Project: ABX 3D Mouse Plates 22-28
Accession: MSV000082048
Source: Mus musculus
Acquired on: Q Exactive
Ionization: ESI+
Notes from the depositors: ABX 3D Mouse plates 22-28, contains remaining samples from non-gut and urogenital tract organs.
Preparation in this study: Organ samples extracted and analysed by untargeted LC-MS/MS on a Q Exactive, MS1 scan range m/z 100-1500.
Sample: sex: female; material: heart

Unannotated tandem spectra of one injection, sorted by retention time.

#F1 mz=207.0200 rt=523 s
1) 115.964,1000
2) 133.975,244
3) 184.002,109
4) 165.991,75
5) 165.114,48
6) 156.991,43

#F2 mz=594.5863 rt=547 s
1) 310.309,1000
2) 292.298,472
3) 309.327,242
4) 311.314,230
5) 327.336,126
6) 264.269,124
7) 59.050,88
8) 184.073,66
9) 328.343,64
10) 412.900,58
11) 286.131,57
12) 440.936,56
13) 50.031,44

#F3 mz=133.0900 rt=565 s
1) 89.002,1000
2) 98.007,353
3) 118.967,165
4) 117.960,160
5) 90.001,155
6) 99.006,98
7) 89.060,69
8) 123.964,62
9) 64.928,60
10) 59.931,44
11) 105.070,44

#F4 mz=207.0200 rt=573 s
1) 115.964,1000
2) 133.975,243
3) 184.002,109
4) 165.991,87
5) 116.972,40

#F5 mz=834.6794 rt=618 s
1) 184.074,1000
2) 834.682,452
3) 203.053,209
4) 86.097,148
5) 185.076,41

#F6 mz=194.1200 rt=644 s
1) 194.117,1000
2) 135.044,777
3) 58.066,154
4) 123.836,68
5) 53.024,51
6) 53.054,51
7) 52.077,49

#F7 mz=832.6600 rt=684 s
1) 184.073,1000
2) 86.097,243
3) 146.982,116
4) 677.577,69
5) 58.993,50

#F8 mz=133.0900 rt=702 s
1) 89.060,1000
2) 89.002,726
3) 64.928,608
4) 123.964,583
5) 98.007,413
6) 117.960,101
7) 118.967,92
8) 99.006,76
9) 105.954,50
